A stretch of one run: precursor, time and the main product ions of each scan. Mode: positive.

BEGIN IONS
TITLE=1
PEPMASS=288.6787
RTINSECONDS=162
70.067 151
86.095 63
110.072 999
116.070 218
138.067 105
178.133 380
179.137 85
223.155 635
238.085 77
251.150 302
END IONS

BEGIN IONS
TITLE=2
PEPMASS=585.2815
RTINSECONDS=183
120.081 43
266.081 31
282.077 240
310.106 85
521.228 30
539.239 999
540.242 276
541.245 48
585.279 49
END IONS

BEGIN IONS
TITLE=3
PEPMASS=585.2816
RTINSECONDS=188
230.113 57
266.082 54
282.077 381
283.078 86
286.177 80
310.109 58
539.239 999
540.243 360
541.247 61
583.331 63
END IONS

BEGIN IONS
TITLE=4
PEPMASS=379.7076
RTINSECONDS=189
70.067 166
72.082 110
120.080 332
135.029 87
136.062 77
152.056 999
171.111 165
217.133 279
227.106 81
364.197 93
END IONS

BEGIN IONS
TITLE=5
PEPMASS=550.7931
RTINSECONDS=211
70.066 342
136.074 174
183.148 171
211.144 154
229.154 386
230.112 506
242.140 145
337.225 225
414.248 999
415.255 247
END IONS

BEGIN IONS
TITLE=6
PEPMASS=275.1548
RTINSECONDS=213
109.102 56
119.035 93
122.096 58
136.062 999
144.083 68
150.093 61
152.058 53
154.124 78
211.060 55
258.151 123
END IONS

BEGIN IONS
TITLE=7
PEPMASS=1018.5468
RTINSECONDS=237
213.088 210
298.139 179
316.151 177
326.171 560
425.239 413
590.321 457
641.317 203
754.403 177
853.471 233
1018.545 999
END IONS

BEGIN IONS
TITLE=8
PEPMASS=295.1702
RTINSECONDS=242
119.034 101
136.061 999
137.047 91
137.063 140
146.089 75
149.095 72
159.067 105
161.092 132
171.104 80
210.093 97
END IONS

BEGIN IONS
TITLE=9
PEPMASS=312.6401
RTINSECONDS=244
123.079 93
124.085 171
136.062 705
137.061 86
198.089 89
211.063 147
280.058 131
282.076 999
283.080 170
304.132 78
END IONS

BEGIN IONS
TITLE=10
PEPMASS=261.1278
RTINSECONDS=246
98.975 716
158.996 89
159.068 510
160.074 146
172.074 218
175.062 183
184.076 149
191.055 117
242.153 999
243.158 144
END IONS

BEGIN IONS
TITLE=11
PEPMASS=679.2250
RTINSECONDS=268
350.099 513
351.103 104
352.115 999
353.118 171
END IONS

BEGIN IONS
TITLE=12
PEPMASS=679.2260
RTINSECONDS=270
350.099 999
351.102 218
352.114 595
353.118 122
END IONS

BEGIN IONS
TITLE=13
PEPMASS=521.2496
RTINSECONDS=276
182.079 46
184.097 73
198.075 65
200.091 99
228.087 184
246.097 44
276.159 999
277.162 176
384.275 90
503.239 182
END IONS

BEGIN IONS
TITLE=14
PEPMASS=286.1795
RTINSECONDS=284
81.070 95
159.065 130
160.077 451
172.075 999
175.016 96
184.075 455
198.095 80
240.232 658
241.236 76
286.179 997
END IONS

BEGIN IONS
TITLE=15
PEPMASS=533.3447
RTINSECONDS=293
140.142 40
226.180 130
235.119 31
258.168 68
398.289 999
399.294 284
400.298 39
END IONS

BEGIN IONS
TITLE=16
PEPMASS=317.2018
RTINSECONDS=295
136.062 999
137.065 95
152.056 114
159.072 45
185.122 48
213.168 59
262.181 71
280.190 107
298.199 79
301.210 45
END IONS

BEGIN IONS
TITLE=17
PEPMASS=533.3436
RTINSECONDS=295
140.143 51
196.169 34
226.180 121
258.169 66
398.290 999
399.294 221
400.295 48
END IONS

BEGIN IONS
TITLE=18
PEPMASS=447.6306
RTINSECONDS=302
136.061 583
152.056 124
268.097 711
269.099 171
280.065 191
298.075 188
305.080 999
306.085 115
314.085 604
316.085 81
END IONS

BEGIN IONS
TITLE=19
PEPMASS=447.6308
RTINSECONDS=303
136.061 572
152.056 422
268.096 856
269.099 150
280.065 227
298.076 219
305.080 999
314.085 644
316.084 89
342.066 82
END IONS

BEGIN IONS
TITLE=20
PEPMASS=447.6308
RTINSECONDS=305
136.062 999
150.077 67
152.057 392
268.096 436
269.100 88
280.063 85
298.074 84
305.081 644
314.085 312
445.297 59
END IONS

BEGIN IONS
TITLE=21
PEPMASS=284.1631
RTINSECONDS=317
158.060 778
159.066 999
160.073 235
172.075 596
175.061 571
183.067 308
184.075 407
198.091 324
268.096 826
284.163 768
END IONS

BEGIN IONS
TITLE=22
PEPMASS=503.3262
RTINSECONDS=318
244.169 999
245.172 157
260.164 754
261.167 133
END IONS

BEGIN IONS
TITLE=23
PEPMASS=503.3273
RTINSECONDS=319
244.169 999
245.172 151
260.164 762
261.167 136
END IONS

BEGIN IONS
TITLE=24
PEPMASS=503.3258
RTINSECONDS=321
242.153 36
244.169 999
245.172 176
260.164 809
261.167 144
END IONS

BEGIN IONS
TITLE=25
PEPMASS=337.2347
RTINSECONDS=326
121.064 337
136.063 954
200.201 324
226.144 453
233.188 395
256.961 334
260.163 999
274.978 344
320.259 373
337.234 514
END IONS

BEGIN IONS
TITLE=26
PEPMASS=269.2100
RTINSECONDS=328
159.067 622
160.075 201
172.075 394
182.096 107
183.070 102
184.075 603
185.079 164
198.091 901
199.098 999
200.102 99
END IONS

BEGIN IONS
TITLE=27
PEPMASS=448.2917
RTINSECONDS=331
136.060 131
141.130 58
152.057 999
153.059 30
268.096 61
331.128 35
412.110 36
446.311 46
448.292 200
END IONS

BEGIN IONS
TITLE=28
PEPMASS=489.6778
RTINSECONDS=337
268.096 250
305.081 134
314.086 103
319.096 357
328.102 232
333.112 999
334.115 96
335.188 100
342.117 588
489.678 85
END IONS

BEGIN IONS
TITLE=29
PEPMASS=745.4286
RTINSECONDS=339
136.061 183
268.096 732
269.100 108
314.138 200
315.141 38
432.297 999
433.299 248
END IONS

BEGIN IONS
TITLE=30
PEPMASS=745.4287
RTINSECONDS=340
136.061 188
268.096 707
269.100 122
314.138 168
315.141 47
432.296 999
433.299 288
434.302 35
END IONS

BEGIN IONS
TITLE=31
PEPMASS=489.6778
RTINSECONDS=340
268.097 495
298.076 99
305.080 107
314.087 150
319.096 341
328.101 245
333.111 999
335.189 96
342.117 826
489.674 132
END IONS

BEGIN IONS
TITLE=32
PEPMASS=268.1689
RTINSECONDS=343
145.052 122
159.067 322
183.067 498
184.074 318
196.075 270
197.082 155
198.089 125
210.091 821
211.097 369
268.169 999
END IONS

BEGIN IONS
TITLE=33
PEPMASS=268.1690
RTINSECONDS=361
145.052 114
159.068 706
172.075 166
183.067 376
184.075 289
196.075 208
198.090 130
210.091 750
211.098 378
268.169 999
END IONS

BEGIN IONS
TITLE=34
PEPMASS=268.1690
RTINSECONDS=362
145.052 112
159.068 710
172.075 170
183.067 356
184.074 280
196.075 213
198.090 105
210.091 757
211.097 372
268.169 999
END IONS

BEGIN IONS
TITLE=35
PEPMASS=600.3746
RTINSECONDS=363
125.097 50
184.133 72
222.149 135
240.159 733
241.163 114
258.170 108
412.273 90
428.264 576
429.269 147
600.375 999
END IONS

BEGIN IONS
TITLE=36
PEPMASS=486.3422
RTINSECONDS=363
81.069 148
136.061 179
172.135 172
184.135 153
212.166 164
258.169 425
260.164 435
286.200 725
314.234 708
486.344 999
END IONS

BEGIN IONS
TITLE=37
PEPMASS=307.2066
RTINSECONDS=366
93.069 67
109.102 51
129.078 52
136.062 999
137.064 108
158.054 49
159.060 47
175.060 52
195.024 103
196.034 47
END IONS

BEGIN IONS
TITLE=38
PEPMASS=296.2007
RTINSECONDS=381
159.067 860
160.072 113
172.076 106
183.067 63
184.075 374
185.082 291
186.089 69
198.091 119
210.091 50
296.200 999
END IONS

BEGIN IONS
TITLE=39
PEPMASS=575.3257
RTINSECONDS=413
124.087 88
176.142 79
186.032 51
256.099 999
257.102 128
258.098 68
260.165 159
261.168 115
279.233 80
361.168 94
END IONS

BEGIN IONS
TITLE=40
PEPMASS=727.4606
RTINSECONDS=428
184.072 10
258.169 11
327.250 5
430.280 6
708.502 15
709.508 6
725.457 6
727.460 999
END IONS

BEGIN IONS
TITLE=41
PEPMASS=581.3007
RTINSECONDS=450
189.114 94
260.164 59
268.098 36
268.169 186
371.175 999
372.178 243
373.180 38
517.245 33
535.258 60
581.299 145
END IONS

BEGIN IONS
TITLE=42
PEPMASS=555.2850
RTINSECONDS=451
240.158 24
242.154 15
260.164 39
294.149 16
328.156 14
345.159 117
346.162 20
384.275 14
483.266 17
555.284 999
END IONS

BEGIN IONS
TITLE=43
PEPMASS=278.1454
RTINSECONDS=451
159.068 999
172.076 48
173.082 137
207.114 160
213.114 49
214.123 83
228.139 40
241.110 49
264.131 41
278.146 52
END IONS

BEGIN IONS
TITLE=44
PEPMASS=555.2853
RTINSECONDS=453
240.159 39
244.170 28
258.168 26
260.164 107
261.167 19
345.160 73
346.165 27
384.274 29
553.342 27
555.285 999
END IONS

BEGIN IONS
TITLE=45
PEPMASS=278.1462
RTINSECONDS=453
149.022 81
159.067 999
160.073 97
173.082 113
207.115 190
214.123 85
227.113 56
228.137 68
242.134 90
278.147 103
END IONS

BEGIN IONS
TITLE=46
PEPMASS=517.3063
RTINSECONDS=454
301.095 128
313.098 218
314.102 103
383.179 163
385.191 143
481.285 999
482.288 328
483.295 96
499.295 562
500.299 190
END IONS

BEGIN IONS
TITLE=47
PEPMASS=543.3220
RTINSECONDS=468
300.089 149
313.097 264
411.205 501
437.222 153
451.241 164
507.301 735
508.305 250
525.310 999
526.312 388
543.322 216
END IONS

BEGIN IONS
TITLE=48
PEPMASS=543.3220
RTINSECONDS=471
313.098 496
411.208 465
423.209 209
437.221 253
451.238 203
507.298 437
508.307 243
525.311 999
526.313 478
543.327 283
END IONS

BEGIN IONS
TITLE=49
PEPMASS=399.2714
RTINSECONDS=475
105.071 66
136.062 179
137.134 56
160.069 79
172.076 72
184.073 56
185.078 56
242.156 85
258.170 61
399.272 999
END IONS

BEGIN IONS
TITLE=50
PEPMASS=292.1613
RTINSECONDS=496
159.068 999
160.073 48
163.098 65
173.083 166
189.114 41
221.129 83
235.145 46
256.151 67
278.146 43
292.162 158
END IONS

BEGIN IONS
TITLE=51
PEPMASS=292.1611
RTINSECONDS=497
159.068 999
163.098 51
173.083 124
179.083 61
221.130 101
242.137 79
242.150 68
255.125 61
256.151 105
292.162 123
END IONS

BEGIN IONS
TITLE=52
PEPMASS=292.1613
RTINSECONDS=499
159.067 999
160.073 43
163.099 79
173.083 158
221.129 71
242.155 42
255.125 44
256.151 122
278.144 48
292.162 144
END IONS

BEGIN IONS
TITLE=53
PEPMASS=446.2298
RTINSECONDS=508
136.062 32
307.081 56
308.105 25
320.090 51
334.106 70
335.113 228
336.116 57
337.119 18
418.203 31
446.229 999
END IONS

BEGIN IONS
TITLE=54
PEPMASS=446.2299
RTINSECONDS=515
305.170 18
305.673 12
307.081 52
308.091 13
320.090 15
334.103 60
335.112 168
336.118 17
418.199 17
446.230 999
END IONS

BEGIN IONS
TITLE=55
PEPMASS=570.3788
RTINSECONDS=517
260.166 153
264.268 73
276.159 432
277.161 93
295.228 242
313.097 70
553.341 163
554.352 73
568.397 158
570.380 999
END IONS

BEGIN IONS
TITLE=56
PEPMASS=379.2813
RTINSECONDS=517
83.085 137
99.050 106
105.000 64
111.118 67
136.059 137
184.074 202
202.083 70
224.167 67
299.196 95
379.281 999
END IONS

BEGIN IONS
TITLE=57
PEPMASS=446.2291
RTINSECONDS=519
119.051 19
184.074 27
307.084 84
320.091 50
334.107 87
335.113 259
336.117 41
367.104 16
418.202 48
446.230 999
END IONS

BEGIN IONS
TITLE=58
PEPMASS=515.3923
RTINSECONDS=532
136.062 354
138.053 40
239.117 33
274.143 36
452.352 127
470.363 66
482.363 85
500.375 671
501.376 96
515.393 999
END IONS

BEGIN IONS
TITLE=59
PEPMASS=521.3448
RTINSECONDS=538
239.123 83
307.189 142
308.190 75
351.212 83
379.244 395
380.249 93
471.366 54
501.376 243
519.391 59
521.345 999
END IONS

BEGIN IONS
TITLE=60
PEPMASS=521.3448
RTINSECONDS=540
237.145 58
307.186 82
333.238 57
351.216 139
379.247 180
380.249 49
453.358 91
501.376 249
502.379 80
521.345 999
END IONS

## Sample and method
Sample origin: Pseudomonas aeruginosa
Instrument: impact
Sample: porcine gastric mucin % w/v: 0.5; medium: Soothill artificial sputum medium; time: 72 h; setting: static 24-well plate, 37 C; strain: PAO1
Dataset: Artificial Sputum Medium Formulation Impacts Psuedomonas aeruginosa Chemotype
